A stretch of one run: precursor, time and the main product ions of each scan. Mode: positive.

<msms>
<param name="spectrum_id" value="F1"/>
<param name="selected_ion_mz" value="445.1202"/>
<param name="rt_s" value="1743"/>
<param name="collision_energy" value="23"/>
<masses>359.0286 420.2138 294.7416 356.3305 237.9556</masses>
<heights>999 437 423 397 374</heights>
</msms>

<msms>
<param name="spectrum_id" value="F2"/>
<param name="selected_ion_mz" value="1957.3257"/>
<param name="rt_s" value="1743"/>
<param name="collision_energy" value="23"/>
<masses>444.3328 151.6734 827.4293 741.0867 1743.9280 184.9884 942.6518 154.4247 250.0179 692.6027</masses>
<heights>999 969 900 883 850 837 820 791 762 759</heights>
</msms>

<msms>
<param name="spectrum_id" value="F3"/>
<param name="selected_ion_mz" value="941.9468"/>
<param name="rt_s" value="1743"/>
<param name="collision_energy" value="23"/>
<masses>180.0901 473.1037 490.0434 223.8974 209.1942</masses>
<heights>999 978 937 929 866</heights>
</msms>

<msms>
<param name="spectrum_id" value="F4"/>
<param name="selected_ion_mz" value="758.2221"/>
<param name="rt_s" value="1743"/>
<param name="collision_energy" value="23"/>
<masses>299.0616 429.0884 503.1077 415.0366 359.0286 355.0698 281.0508 239.0953 758.2220 221.0841</masses>
<heights>999 727 673 460 408 387 360 216 123 122</heights>
</msms>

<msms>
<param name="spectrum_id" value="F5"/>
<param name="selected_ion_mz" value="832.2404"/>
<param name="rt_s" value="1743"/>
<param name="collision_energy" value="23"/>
<masses>355.0698 299.0622 239.0946 281.0511 415.0374 221.0849 202.0656 429.0864 373.1856 428.0307</masses>
<heights>999 322 185 157 148 136 134 130 94 88</heights>
</msms>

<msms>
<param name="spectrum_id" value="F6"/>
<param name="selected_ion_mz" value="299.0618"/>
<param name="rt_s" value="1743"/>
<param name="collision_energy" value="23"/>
<masses>299.0629 69.9111 108.0206</masses>
<heights>999 930 871</heights>
</msms>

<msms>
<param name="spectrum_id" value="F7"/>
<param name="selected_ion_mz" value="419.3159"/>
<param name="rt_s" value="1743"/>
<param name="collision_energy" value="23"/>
<masses>379.6985 338.9221 88.9777 415.7471 110.8716 111.1144 61.9574 77.9870</masses>
<heights>999 962 887 866 838 837 833 821</heights>
</msms>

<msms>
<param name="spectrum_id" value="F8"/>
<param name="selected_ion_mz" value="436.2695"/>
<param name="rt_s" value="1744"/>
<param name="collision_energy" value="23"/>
<masses>394.1019 345.7772 91.0249 194.2254</masses>
<heights>999 947 731 705</heights>
</msms>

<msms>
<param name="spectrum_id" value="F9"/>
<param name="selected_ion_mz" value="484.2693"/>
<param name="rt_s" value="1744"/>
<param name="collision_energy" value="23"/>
<masses>484.2733 165.0467 87.3416 134.8031 61.6117 174.6048 52.6995 321.0392 56.8353 100.3336</masses>
<heights>999 593 580 555 530 528 511 510 506 479</heights>
</msms>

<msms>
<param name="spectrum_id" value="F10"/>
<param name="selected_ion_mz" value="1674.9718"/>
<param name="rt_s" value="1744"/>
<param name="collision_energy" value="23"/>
<masses>746.2369 677.9055 1089.7139 1573.8550 250.9722 410.1488 1114.1149 299.6827 216.7348</masses>
<heights>999 985 967 957 947 927 908 904 832</heights>
</msms>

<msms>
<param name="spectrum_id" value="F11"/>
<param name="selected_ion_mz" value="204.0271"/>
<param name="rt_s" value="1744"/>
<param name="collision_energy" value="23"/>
<masses>204.0269 142.8424 94.1155</masses>
<heights>999 107 92</heights>
</msms>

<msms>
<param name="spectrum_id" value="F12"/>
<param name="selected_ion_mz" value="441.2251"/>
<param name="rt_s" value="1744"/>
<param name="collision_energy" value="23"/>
<masses>441.2247 250.7476 383.1495 323.8111 369.3183 109.9281 239.9695 119.9097</masses>
<heights>999 47 42 41 41 37 36 36</heights>
</msms>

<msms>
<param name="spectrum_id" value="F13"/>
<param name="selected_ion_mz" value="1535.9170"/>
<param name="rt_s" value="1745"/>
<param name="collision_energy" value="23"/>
<masses>1234.6675 484.9515 193.7378 234.0021 1259.0979 997.9681 402.8924 340.1215</masses>
<heights>999 947 923 922 909 897 855 763</heights>
</msms>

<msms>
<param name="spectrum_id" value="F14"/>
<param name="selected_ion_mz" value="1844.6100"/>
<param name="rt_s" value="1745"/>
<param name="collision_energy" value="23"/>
<masses>581.9120 751.1207 373.0624 416.2669 341.4023</masses>
<heights>999 956 946 913 851</heights>
</msms>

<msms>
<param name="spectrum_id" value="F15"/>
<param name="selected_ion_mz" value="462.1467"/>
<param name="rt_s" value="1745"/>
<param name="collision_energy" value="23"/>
<masses>211.1306 317.8288 53.9368 109.8939 149.9788 245.1263 359.3654</masses>
<heights>999 830 795 789 782 762 747</heights>
</msms>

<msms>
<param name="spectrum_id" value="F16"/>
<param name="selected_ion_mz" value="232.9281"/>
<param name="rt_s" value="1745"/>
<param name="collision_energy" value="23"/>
<masses>88.9783 232.9279 164.0494</masses>
<heights>999 890 753</heights>
</msms>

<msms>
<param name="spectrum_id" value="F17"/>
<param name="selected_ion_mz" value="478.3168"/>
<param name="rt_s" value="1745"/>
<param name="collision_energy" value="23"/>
<masses>274.0728 266.8539 103.9512 131.0300 139.9957</masses>
<heights>999 777 752 752 739</heights>
</msms>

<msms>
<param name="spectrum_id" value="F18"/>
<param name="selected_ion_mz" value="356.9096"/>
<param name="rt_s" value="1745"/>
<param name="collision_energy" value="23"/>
<masses>160.8541 103.0534 102.1120</masses>
<heights>999 965 937</heights>
</msms>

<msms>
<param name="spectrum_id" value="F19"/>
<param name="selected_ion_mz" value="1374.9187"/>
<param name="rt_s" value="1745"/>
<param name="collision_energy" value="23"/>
<masses>1353.9054 737.7461 206.2466 621.3318 1019.9208 872.7428</masses>
<heights>999 971 942 897 893 859</heights>
</msms>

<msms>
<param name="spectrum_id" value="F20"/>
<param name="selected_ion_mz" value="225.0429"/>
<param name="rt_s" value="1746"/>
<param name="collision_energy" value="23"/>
<masses>225.0430 68.9775 136.9474 106.1172</masses>
<heights>999 351 345 298</heights>
</msms>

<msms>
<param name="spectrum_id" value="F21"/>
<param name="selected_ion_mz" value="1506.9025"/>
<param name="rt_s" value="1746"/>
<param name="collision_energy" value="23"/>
<masses>202.0890 202.0660 1358.7312 287.3304 496.6551 202.9152 273.2547 456.9395 241.2826 539.3506</masses>
<heights>999 968 655 631 621 619 611 598 579 577</heights>
</msms>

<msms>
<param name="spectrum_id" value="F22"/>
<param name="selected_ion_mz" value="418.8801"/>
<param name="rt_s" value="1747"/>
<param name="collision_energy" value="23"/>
<masses>167.0626 62.0227 146.8459 153.9435 67.9535 184.0738</masses>
<heights>999 878 849 826 756 704</heights>
</msms>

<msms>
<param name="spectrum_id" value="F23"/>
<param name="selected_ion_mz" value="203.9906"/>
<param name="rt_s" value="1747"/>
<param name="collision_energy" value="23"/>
<masses>203.9907 89.9122 164.1586 154.9794 64.0849</masses>
<heights>999 97 90 87 85</heights>
</msms>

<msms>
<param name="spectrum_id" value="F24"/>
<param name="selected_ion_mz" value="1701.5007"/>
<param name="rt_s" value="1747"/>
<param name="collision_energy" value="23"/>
<masses>354.7349 288.7918 1343.1256 1644.7085 1064.2805 397.5105 1398.1206 1153.2260 168.7990 151.7764</masses>
<heights>999 865 860 836 775 761 744 719 674 667</heights>
</msms>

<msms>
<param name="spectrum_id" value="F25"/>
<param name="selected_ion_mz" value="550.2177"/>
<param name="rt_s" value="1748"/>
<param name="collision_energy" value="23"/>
<masses>111.0795 339.2987 85.9928 73.0618 73.0153 175.8416</masses>
<heights>999 969 929 902 893 814</heights>
</msms>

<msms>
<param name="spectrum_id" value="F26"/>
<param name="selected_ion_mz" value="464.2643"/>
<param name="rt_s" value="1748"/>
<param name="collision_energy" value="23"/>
<masses>202.0890 282.3172 285.0137 254.3187</masses>
<heights>999 521 520 497</heights>
</msms>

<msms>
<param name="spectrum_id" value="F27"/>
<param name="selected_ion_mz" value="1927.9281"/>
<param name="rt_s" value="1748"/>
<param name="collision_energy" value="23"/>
<masses>183.3401 1456.5531 1608.6210 295.2906 828.8408 1005.2802 773.2021 316.2450 307.3489 419.5280</masses>
<heights>999 978 959 893 879 871 836 808 781 733</heights>
</msms>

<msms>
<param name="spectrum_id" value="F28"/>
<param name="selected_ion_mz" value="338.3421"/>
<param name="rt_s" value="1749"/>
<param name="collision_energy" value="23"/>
<masses>338.3425 160.1192 135.8907 185.2024 79.9172 57.0145 243.2729</masses>
<heights>999 389 371 369 357 345 326</heights>
</msms>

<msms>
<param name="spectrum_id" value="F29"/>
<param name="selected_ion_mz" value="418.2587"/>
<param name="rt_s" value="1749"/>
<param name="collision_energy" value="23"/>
<masses>247.0551 80.0541 88.9778 115.0408</masses>
<heights>999 809 807 733</heights>
</msms>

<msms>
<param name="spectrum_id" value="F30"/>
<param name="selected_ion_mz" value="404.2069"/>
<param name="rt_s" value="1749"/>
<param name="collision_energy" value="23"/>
<masses>354.9419 377.9155 209.1623 59.9452 390.0830 141.9325</masses>
<heights>999 673 647 605 581 568</heights>
</msms>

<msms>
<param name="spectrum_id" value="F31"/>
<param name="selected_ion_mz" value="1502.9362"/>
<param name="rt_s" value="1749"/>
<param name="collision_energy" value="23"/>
<masses>1281.9180 975.9717 235.5547 234.8426 544.1784 231.1551 219.4955 534.2972 636.8574 291.1750</masses>
<heights>999 820 816 793 769 752 745 724 700 696</heights>
</msms>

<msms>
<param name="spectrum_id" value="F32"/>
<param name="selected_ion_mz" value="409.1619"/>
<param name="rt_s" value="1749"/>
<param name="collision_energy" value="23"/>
<masses>409.1626 88.9784 94.9095 252.2670 284.0916 381.1782</masses>
<heights>999 271 228 217 212 206</heights>
</msms>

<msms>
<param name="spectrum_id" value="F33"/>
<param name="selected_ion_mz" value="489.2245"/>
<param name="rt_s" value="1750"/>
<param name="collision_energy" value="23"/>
<masses>489.2254 400.9854 276.9874 73.9096 222.0722 306.8567 151.0653</masses>
<heights>999 76 65 64 62 61 57</heights>
</msms>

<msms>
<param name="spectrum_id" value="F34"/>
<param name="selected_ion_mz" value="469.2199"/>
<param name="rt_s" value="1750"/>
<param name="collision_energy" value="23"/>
<masses>469.2193 227.1836 407.1136 286.3415 96.0785</masses>
<heights>999 198 163 147 135</heights>
</msms>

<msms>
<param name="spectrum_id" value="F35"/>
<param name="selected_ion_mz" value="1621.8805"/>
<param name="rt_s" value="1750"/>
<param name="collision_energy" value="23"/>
<masses>1472.5035 303.6176 186.5994 364.9502 179.0875 1456.7383 170.4263</masses>
<heights>999 931 919 878 877 811 765</heights>
</msms>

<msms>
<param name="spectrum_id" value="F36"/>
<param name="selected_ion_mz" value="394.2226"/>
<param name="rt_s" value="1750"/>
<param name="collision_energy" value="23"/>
<masses>146.5591 274.8027 136.8535 65.7182 50.7652 53.4998 63.8562</masses>
<heights>999 944 924 902 832 810 785</heights>
</msms>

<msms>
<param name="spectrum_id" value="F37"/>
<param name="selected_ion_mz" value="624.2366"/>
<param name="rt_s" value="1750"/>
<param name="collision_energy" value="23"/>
<masses>299.0626 221.0833 94.9764 182.9913 146.1837 195.8850 232.9543 189.0467</masses>
<heights>999 989 944 900 882 881 824 797</heights>
</msms>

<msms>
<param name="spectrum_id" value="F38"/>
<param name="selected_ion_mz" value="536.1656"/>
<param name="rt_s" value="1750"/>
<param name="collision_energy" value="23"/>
<masses>299.0623 415.0354 281.0507 329.0243 122.0181 176.1360 115.0085 58.0456 207.9520</masses>
<heights>999 433 278 245 217 205 202 196 190</heights>
</msms>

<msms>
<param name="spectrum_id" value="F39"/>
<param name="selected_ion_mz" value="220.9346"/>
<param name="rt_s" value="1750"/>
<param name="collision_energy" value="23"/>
<masses>90.9767 158.0045 108.8496</masses>
<heights>999 164 162</heights>
</msms>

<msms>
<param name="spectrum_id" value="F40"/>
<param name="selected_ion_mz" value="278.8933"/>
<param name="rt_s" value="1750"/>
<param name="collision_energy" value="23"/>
<masses>73.0093 51.5496 59.5448</masses>
<heights>999 971 904</heights>
</msms>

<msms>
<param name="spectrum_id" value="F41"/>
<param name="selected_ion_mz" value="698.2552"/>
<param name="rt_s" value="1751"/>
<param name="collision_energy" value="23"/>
<masses>221.0845 239.0954 369.1220 225.0421 80.8694 616.0505 433.3135 91.9506 426.7339 145.9829</masses>
<heights>999 791 688 401 398 393 373 359 350 346</heights>
</msms>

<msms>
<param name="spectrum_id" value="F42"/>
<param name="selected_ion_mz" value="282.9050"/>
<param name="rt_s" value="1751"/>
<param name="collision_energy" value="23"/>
<masses>94.2631 124.4350 74.8909 104.1710 53.4201 185.5195 230.3851 207.0620 65.1386 107.4921</masses>
<heights>999 983 919 908 896 888 886 860 852 814</heights>
</msms>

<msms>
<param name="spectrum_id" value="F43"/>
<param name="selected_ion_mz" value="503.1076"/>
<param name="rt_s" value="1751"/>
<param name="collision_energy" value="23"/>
<masses>299.0625 415.0357 167.0552 149.0452 115.0878 314.1865 500.8128 281.0542 110.9342 75.9358</masses>
<heights>999 756 482 456 327 324 320 310 302 283</heights>
</msms>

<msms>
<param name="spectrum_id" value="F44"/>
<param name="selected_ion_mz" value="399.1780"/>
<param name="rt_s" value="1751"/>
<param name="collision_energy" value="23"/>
<masses>399.1780 76.2289 394.5536 118.2224 102.1483 75.2421 122.5844 137.4796 190.3451 104.4496</masses>
<heights>999 25 24 24 24 23 23 23 22 22</heights>
</msms>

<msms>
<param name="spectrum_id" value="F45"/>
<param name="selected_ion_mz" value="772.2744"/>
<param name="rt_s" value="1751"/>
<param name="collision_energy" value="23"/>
<masses>295.1033 497.7761 239.0948 451.2980 395.0261 347.2311 80.9477 184.1385 248.9233 154.8566</masses>
<heights>999 977 853 820 813 779 747 747 735 724</heights>
</msms>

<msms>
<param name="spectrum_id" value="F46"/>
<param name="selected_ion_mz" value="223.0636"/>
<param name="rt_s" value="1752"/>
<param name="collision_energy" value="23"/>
<masses>223.0639 202.0657 207.0316 63.9797 191.8298</masses>
<heights>999 256 167 161 159</heights>
</msms>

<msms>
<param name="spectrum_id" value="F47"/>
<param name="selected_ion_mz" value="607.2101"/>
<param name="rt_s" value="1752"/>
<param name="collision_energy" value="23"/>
<masses>200.2253 107.9274 349.9447 83.0019 385.9713</masses>
<heights>999 928 928 846 802</heights>
</msms>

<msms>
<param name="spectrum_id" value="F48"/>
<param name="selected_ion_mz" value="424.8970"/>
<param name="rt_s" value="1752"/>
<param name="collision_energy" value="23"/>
<masses>386.9059 125.0007 115.0572 132.8783</masses>
<heights>999 968 859 772</heights>
</msms>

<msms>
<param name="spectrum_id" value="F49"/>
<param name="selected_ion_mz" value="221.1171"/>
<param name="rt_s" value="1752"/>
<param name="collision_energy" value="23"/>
<masses>221.1168 90.9766 212.1275 115.1454 193.1222</masses>
<heights>999 404 92 72 65</heights>
</msms>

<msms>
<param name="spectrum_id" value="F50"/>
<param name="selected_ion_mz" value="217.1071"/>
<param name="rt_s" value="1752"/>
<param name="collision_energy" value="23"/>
<masses>217.1068 155.0709 173.1497 124.1431</masses>
<heights>999 293 210 184</heights>
</msms>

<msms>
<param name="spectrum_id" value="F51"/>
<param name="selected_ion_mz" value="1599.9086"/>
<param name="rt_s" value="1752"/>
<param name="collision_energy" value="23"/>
<masses>271.9318 794.9444 539.4609 997.2707 220.1659 363.7156 473.5485 1171.7097 207.6229 485.4948</masses>
<heights>999 978 942 903 890 799 792 756 732 732</heights>
</msms>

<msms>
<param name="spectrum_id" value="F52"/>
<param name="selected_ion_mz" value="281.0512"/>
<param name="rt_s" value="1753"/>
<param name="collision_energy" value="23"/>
<masses>281.0506 93.0616 84.8463 62.8527 59.5723 53.6733 209.8536 73.7484</masses>
<heights>999 583 571 527 523 523 500 492</heights>
</msms>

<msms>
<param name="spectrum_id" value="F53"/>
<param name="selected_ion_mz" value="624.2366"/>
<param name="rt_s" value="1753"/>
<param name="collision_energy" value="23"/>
<masses>93.7878 230.6602 98.8003 390.3188 292.4828 313.4980 98.1724 554.6577 89.1615</masses>
<heights>999 943 934 928 917 915 913 855 813</heights>
</msms>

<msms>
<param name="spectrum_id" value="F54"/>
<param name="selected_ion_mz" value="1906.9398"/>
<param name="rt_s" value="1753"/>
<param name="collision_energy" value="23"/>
<masses>202.0657 1089.0682 361.6749 547.4291 636.5363 820.2541 1064.7375 170.4186 539.6370 150.9426</masses>
<heights>999 895 845 715 708 703 699 651 648 636</heights>
</msms>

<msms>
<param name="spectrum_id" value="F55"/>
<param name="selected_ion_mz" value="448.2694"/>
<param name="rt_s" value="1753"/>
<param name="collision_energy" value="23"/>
<masses>100.8445 161.3297 63.8398 108.3840 131.9674 289.4857 104.5595 79.2595 85.9851 62.8335</masses>
<heights>999 978 974 965 960 940 937 929 926 898</heights>
</msms>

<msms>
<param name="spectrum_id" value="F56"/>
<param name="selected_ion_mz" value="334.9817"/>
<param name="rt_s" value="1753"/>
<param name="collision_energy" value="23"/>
<masses>205.0237 172.1203 169.7875 203.9176</masses>
<heights>999 617 614 486</heights>
</msms>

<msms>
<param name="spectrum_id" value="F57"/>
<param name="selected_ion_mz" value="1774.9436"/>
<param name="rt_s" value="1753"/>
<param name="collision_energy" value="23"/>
<masses>1596.6650 853.6769 692.5025 526.9417 178.0326 316.1743 182.4888 370.7544 226.3834 183.9046</masses>
<heights>999 958 957 936 857 844 814 778 774 772</heights>
</msms>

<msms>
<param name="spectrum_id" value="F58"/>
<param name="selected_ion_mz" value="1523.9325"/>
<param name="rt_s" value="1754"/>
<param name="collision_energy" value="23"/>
<masses>202.0660 754.2195 248.8919 486.1323 1272.6951 1086.7578 919.3098 216.7054 288.4899 853.4724</masses>
<heights>999 805 726 716 703 696 683 662 653 639</heights>
</msms>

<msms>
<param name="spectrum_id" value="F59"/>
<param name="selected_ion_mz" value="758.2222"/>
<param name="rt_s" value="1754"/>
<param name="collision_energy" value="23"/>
<masses>299.0617 429.0888 503.1080 355.0705 415.0363 359.0284 281.0508 239.0948 149.0452 167.0557</masses>
<heights>999 726 583 436 400 362 326 294 142 122</heights>
</msms>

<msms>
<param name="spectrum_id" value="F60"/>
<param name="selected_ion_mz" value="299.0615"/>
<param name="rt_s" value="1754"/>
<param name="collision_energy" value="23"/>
<masses>299.0615 62.9557 239.1978 143.1761 59.9699 179.1318 209.2127</masses>
<heights>999 851 786 669 650 645 581</heights>
</msms>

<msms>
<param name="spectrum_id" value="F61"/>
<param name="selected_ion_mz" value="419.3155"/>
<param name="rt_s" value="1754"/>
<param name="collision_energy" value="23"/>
<masses>161.8137 110.8792 242.0501 192.8741 274.2884</masses>
<heights>999 988 976 919 899</heights>
</msms>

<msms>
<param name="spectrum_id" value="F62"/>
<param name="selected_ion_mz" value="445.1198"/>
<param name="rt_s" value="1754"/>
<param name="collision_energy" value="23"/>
<masses>359.0287 123.8959 130.0953 85.8672 254.9070 52.9327</masses>
<heights>999 610 548 538 536 525</heights>
</msms>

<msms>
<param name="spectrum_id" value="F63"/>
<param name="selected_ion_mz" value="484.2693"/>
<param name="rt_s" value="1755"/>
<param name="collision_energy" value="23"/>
<masses>484.2740 292.3342 73.0470 61.0428</masses>
<heights>999 623 534 492</heights>
</msms>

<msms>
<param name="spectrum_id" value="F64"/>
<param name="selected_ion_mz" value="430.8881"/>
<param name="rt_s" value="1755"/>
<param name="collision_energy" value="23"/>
<masses>361.0260 262.9927 252.7367 248.0713</masses>
<heights>999 417 386 359</heights>
</msms>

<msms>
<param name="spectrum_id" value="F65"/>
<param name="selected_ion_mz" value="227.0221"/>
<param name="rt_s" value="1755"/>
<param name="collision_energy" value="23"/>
<masses>119.0990 74.9377 133.1566 75.0530 214.0774 90.9410 75.8953 74.0054 64.9651 152.0361</masses>
<heights>999 907 877 874 852 846 801 792 786 783</heights>
</msms>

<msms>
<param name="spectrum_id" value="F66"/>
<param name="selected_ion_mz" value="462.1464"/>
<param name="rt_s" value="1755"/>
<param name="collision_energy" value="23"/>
<masses>306.1715 71.3414 144.7097 61.7073 52.7401 70.6232 100.7603 219.9104 157.5964 65.3142</masses>
<heights>999 934 891 887 882 877 854 825 819 770</heights>
</msms>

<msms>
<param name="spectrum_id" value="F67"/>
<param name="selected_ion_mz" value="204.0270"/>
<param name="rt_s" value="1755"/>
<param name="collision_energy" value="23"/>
<masses>204.0269 113.9451 163.0482</masses>
<heights>999 138 126</heights>
</msms>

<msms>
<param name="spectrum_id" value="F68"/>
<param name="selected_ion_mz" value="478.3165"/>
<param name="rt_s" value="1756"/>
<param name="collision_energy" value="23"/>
<masses>250.1876 126.8446 313.9788 438.7261 234.0193 170.8788 331.0624</masses>
<heights>999 929 917 876 832 795 788</heights>
</msms>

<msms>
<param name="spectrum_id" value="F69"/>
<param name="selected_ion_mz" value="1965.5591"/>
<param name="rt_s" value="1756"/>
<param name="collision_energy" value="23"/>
<masses>1802.7910 387.8932 1081.6024 452.8411 529.8220 566.9014 237.3753 192.0703</masses>
<heights>999 959 932 819 798 741 731 696</heights>
</msms>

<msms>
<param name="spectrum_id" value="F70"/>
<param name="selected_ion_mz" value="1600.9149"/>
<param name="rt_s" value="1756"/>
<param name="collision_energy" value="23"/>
<masses>226.8915 1042.5585 765.9171 526.4411 502.8293 164.7331</masses>
<heights>999 993 974 927 879 808</heights>
</msms>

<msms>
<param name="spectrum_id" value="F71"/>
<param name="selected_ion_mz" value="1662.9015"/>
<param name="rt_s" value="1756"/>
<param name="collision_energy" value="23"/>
<masses>183.7586 150.6548 156.9190 688.9004 189.5315 356.9690 224.6109</masses>
<heights>999 953 921 921 888 853 794</heights>
</msms>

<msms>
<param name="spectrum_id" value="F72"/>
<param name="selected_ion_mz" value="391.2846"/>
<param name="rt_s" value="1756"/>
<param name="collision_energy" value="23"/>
<masses>69.7425 170.9846 135.4946 138.8874 283.9998 70.5977 150.2202 179.4764 50.3235 51.4054</masses>
<heights>999 919 902 895 881 880 879 876 843 820</heights>
</msms>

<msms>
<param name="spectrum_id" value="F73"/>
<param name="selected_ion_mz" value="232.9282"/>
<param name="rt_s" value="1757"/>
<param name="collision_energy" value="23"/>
<masses>171.0058 128.1365 93.1192 113.8946 103.0672</masses>
<heights>999 969 931 863 829</heights>
</msms>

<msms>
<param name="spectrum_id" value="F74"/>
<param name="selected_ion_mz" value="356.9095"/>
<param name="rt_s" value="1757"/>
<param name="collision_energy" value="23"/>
<masses>126.0447 111.0949 63.0305 109.1333 336.7578 163.8611</masses>
<heights>999 949 920 909 865 847</heights>
</msms>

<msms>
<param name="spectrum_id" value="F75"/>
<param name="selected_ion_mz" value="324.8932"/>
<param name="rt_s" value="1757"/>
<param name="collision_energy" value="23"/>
<masses>85.2905 165.7141 203.7532 206.5033 105.0198 300.7975 62.6882 87.1179 132.7459 131.6703</masses>
<heights>999 966 964 919 893 875 875 867 857 843</heights>
</msms>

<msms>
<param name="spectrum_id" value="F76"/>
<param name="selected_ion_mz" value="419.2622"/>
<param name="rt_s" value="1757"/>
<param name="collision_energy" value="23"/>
<masses>132.1456 380.7195 65.9073 124.0534 352.2701 88.9782</masses>
<heights>999 960 918 897 871 803</heights>
</msms>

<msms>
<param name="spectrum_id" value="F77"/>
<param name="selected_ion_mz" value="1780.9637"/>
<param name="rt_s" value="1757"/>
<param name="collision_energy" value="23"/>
<masses>332.7295 170.3562 210.0925 461.7733 285.2125 233.2772 160.6033</masses>
<heights>999 950 845 844 826 809 727</heights>
</msms>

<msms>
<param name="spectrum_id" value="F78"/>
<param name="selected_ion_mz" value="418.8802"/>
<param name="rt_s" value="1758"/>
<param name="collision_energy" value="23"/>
<masses>350.8913 221.1687 244.8317 298.3013 133.0210</masses>
<heights>999 900 887 873 846</heights>
</msms>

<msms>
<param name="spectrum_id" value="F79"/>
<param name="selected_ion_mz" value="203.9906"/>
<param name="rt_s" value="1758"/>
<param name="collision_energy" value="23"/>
<masses>203.9903 167.7919 88.9779 49.0361</masses>
<heights>999 146 141 120</heights>
</msms>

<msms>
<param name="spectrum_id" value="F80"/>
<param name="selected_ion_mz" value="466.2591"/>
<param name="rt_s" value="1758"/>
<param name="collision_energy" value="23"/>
<masses>330.0161 135.8842 391.8865 168.9521 315.1069 118.0999</masses>
<heights>999 925 907 831 803 746</heights>
</msms>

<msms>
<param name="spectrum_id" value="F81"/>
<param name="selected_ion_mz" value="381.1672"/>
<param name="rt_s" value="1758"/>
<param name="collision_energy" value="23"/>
<masses>381.1674 56.5029 101.1574 100.2304 342.1417 141.7218 310.3260 64.3301 64.4973</masses>
<heights>999 69 68 68 66 64 63 58 58</heights>
</msms>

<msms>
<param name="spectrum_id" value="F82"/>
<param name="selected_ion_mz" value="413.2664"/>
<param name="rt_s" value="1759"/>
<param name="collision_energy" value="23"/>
<masses>413.2661 60.0762 174.8438 267.2069 109.8483</masses>
<heights>999 212 176 172 165</heights>
</msms>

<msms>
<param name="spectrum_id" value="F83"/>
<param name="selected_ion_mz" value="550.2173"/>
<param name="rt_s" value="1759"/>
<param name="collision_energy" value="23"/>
<masses>122.8450 415.7931 520.6179 84.0364 494.1239 132.1622 76.9025 287.1249</masses>
<heights>999 939 909 893 890 870 869 842</heights>
</msms>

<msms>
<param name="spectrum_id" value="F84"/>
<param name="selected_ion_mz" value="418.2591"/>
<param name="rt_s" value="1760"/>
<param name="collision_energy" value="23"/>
<masses>317.6807 409.8771 296.2421 104.0926 366.1386</masses>
<heights>999 904 884 859 830</heights>
</msms>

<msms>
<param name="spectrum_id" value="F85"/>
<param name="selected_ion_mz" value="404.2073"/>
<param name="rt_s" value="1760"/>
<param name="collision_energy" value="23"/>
<masses>90.8965 86.1073 220.0032 210.0926</masses>
<heights>999 984 942 867</heights>
</msms>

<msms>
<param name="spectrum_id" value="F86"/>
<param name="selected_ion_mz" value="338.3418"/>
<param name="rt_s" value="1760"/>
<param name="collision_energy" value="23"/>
<masses>338.3417 260.8031 180.8219 289.7881</masses>
<heights>999 238 230 224</heights>
</msms>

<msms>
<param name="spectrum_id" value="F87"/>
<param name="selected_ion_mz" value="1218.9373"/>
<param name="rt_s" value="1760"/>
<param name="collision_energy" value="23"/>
<masses>1204.2921 556.1493 361.9028 740.7434 400.0559 1034.1647</masses>
<heights>999 953 942 901 876 876</heights>
</msms>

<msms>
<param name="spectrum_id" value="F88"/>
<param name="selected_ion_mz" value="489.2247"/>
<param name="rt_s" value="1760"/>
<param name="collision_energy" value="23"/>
<masses>489.2251 85.9581 390.8467 231.1321 111.1004</masses>
<heights>999 66 65 60 55</heights>
</msms>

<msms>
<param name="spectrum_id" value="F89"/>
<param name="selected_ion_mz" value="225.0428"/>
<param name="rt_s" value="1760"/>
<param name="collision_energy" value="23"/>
<masses>225.0430 183.8151 66.0905 83.0876</masses>
<heights>999 298 284 269</heights>
</msms>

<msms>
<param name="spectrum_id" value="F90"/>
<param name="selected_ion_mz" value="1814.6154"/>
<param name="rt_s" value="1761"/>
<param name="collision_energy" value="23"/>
<masses>1602.8123 1685.1371 486.1111 1213.3628 710.3563 488.2872</masses>
<heights>999 898 851 816 813 786</heights>
</msms>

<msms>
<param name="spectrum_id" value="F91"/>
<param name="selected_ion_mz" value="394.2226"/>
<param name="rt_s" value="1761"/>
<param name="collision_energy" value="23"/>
<masses>60.9358 110.9927 107.0638</masses>
<heights>999 865 785</heights>
</msms>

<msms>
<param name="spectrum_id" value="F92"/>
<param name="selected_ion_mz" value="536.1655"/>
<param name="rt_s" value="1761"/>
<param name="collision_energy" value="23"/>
<masses>299.0615 281.0505 503.1107 415.0359 359.0264</masses>
<heights>999 512 503 489 460</heights>
</msms>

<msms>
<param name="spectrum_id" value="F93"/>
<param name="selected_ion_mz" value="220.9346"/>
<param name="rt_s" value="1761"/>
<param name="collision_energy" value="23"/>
<masses>90.9767 153.0017 68.9358 71.0195 100.1330</masses>
<heights>999 205 205 201 199</heights>
</msms>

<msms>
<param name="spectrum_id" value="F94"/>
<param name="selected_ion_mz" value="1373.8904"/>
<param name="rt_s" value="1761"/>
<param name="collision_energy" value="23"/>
<masses>1158.7719 891.2156 1179.6735 730.7689 911.3260 668.8193 217.0550 773.9078</masses>
<heights>999 965 952 949 937 909 848 848</heights>
</msms>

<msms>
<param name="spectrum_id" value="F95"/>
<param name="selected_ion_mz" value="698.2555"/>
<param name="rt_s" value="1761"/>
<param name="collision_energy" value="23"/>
<masses>295.1031 369.1214 221.0847 239.0942 553.7382 284.8301 130.1208 529.6765 351.9731 77.9552</masses>
<heights>999 570 565 519 386 361 353 326 305 283</heights>
</msms>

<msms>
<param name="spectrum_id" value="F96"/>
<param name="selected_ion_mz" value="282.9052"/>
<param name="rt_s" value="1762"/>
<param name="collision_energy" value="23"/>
<masses>198.0180 184.8229 129.0739 123.8776 160.8578 149.1179</masses>
<heights>999 856 788 776 768 737</heights>
</msms>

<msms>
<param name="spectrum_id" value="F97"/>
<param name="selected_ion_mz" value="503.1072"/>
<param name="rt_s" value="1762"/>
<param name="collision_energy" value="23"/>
<masses>299.0618 415.0367 149.0451 281.0502 471.9650 239.0950 359.0306 64.0819</masses>
<heights>999 564 386 244 233 229 206 197</heights>
</msms>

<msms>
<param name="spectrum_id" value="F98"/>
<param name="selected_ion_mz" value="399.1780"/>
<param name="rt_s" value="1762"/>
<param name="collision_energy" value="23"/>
<masses>399.1778 63.8267 95.5667 201.6395 178.9740 382.5281 144.1923 302.5594 105.2514 71.3627</masses>
<heights>999 33 29 26 26 26 25 24 23 23</heights>
</msms>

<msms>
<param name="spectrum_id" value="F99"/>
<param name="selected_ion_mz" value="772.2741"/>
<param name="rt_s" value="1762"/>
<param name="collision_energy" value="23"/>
<masses>391.4380 177.8333 509.4745 343.0175 136.8323</masses>
<heights>999 862 861 797 791</heights>
</msms>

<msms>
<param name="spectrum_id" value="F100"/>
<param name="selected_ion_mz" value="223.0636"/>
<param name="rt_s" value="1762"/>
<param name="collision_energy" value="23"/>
<masses>223.0639 213.9639 171.1031 124.8300 177.9333 217.0533 59.9976</masses>
<heights>999 182 177 168 167 163 158</heights>
</msms>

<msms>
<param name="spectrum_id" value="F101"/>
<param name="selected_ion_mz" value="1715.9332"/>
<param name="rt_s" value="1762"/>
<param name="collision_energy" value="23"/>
<masses>240.5757 748.0029 197.2370 1644.0704 264.4278 573.6461</masses>
<heights>999 948 940 917 913 877</heights>
</msms>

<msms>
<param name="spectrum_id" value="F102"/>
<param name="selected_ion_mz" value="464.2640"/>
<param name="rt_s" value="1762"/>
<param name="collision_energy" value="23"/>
<masses>310.8661 205.2525 118.0634 193.8711 341.0391 334.3890 58.0139 68.0129</masses>
<heights>999 890 820 812 810 719 702 650</heights>
</msms>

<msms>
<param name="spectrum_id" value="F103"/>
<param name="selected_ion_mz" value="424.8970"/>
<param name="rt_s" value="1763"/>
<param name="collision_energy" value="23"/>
<masses>96.9496 304.0196 130.8910 409.0049 198.0012 365.3824</masses>
<heights>999 950 944 893 883 876</heights>
</msms>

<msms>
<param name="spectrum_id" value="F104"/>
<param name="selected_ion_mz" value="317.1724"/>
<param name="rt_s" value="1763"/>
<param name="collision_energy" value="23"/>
<masses>60.8990 58.0768 185.8934 76.9708 206.0302 59.9103</masses>
<heights>999 997 994 956 954 936</heights>
</msms>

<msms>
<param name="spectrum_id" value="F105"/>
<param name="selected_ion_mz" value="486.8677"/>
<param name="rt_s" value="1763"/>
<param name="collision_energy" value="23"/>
<masses>202.0656 129.1172 104.8980 440.1119 82.9299 92.1265</masses>
<heights>999 630 584 582 564 538</heights>
</msms>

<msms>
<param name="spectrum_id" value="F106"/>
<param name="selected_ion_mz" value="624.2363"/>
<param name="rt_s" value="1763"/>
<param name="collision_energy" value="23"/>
<masses>295.1026 619.3669 201.9240 223.9697 148.1929</masses>
<heights>999 737 714 691 640</heights>
</msms>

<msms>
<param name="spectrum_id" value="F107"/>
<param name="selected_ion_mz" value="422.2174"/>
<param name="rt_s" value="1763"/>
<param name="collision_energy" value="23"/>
<masses>315.9292 355.9555 73.9553 96.9952 347.8745 83.8687 59.0320 268.9810</masses>
<heights>999 892 877 861 845 839 797 790</heights>
</msms>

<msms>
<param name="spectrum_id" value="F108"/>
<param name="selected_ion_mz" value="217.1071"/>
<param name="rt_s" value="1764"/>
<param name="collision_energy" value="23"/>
<masses>217.1067 60.9287 155.0704 87.9399 142.8470</masses>
<heights>999 188 167 165 160</heights>
</msms>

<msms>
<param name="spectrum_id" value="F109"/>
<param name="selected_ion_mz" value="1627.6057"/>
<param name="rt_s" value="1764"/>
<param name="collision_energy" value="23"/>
<masses>1511.7268 155.4866 365.3496 1028.4607 201.5052 253.7015 159.6352 190.5612 189.3874 187.2663</masses>
<heights>999 965 940 911 879 855 842 839 820 759</heights>
</msms>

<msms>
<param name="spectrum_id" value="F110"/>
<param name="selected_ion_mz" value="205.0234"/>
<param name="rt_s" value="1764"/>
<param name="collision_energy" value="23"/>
<masses>205.0234 88.9782 74.0379 198.1750</masses>
<heights>999 293 99 94</heights>
</msms>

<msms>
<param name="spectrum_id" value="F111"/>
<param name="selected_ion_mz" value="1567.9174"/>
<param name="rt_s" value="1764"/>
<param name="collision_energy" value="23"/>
<masses>843.2956 799.6180 1135.6619 805.1523 990.1512 278.7747 970.1713 1066.1119 212.8376 374.8679</masses>
<heights>999 987 969 902 892 870 854 841 835 799</heights>
</msms>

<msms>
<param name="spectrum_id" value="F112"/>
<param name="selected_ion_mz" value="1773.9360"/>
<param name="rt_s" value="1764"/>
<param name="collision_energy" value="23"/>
<masses>1033.5065 291.2353 545.1139 366.3450 430.3455 579.3297 538.1812</masses>
<heights>999 877 845 823 793 791 761</heights>
</msms>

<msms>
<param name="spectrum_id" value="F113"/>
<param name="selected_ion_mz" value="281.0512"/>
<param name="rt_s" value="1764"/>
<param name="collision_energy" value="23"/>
<masses>281.0512 54.8847 217.4037 68.6403 73.8185 60.3904 57.1616 110.8092 148.2285 192.0690</masses>
<heights>999 457 393 372 370 352 348 336 327 312</heights>
</msms>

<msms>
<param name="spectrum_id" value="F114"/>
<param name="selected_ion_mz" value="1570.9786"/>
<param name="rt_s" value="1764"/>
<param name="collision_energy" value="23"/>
<masses>202.0658 332.8022 760.1979 1152.9696 374.8249 393.4072 238.7844 198.7691</masses>
<heights>999 696 680 679 640 623 614 609</heights>
</msms>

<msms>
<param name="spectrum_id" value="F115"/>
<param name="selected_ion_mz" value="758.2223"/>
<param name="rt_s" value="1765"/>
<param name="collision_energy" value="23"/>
<masses>299.0618 429.0888 503.1075 355.0701 415.0360 359.0290 281.0507 239.0950 221.0851 202.0887</masses>
<heights>999 585 512 376 340 337 337 251 152 87</heights>
</msms>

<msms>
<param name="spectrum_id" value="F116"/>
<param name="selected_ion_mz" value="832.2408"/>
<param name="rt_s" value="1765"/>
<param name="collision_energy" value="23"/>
<masses>355.0698 299.0628 281.0508 221.0850 359.0296 686.9143 88.9775 478.8860 314.7979 633.4434</masses>
<heights>999 308 211 195 185 108 107 98 97 96</heights>
</msms>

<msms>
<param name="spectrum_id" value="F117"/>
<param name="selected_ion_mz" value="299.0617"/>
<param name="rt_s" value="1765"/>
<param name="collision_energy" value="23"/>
<masses>61.1999 95.7785 64.2203 106.1787 235.2037 66.4401 53.7307 53.9037 109.0067 102.6945</masses>
<heights>999 899 888 873 871 854 844 841 837 799</heights>
</msms>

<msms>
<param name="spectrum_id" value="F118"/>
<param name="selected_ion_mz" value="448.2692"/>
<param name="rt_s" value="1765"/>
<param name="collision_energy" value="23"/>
<masses>202.0657 147.0387 60.9729 114.9306</masses>
<heights>999 571 566 525</heights>
</msms>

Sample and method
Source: Homo sapiens
Instrument: Thermo Orbitrap Exploris 240
Treatment: HCMV infection (TB40/E-GFP)
Material: cultured fibroblast cells
Time: 48 hours post infection
Strain: HFF-hTERT fibroblasts
Title: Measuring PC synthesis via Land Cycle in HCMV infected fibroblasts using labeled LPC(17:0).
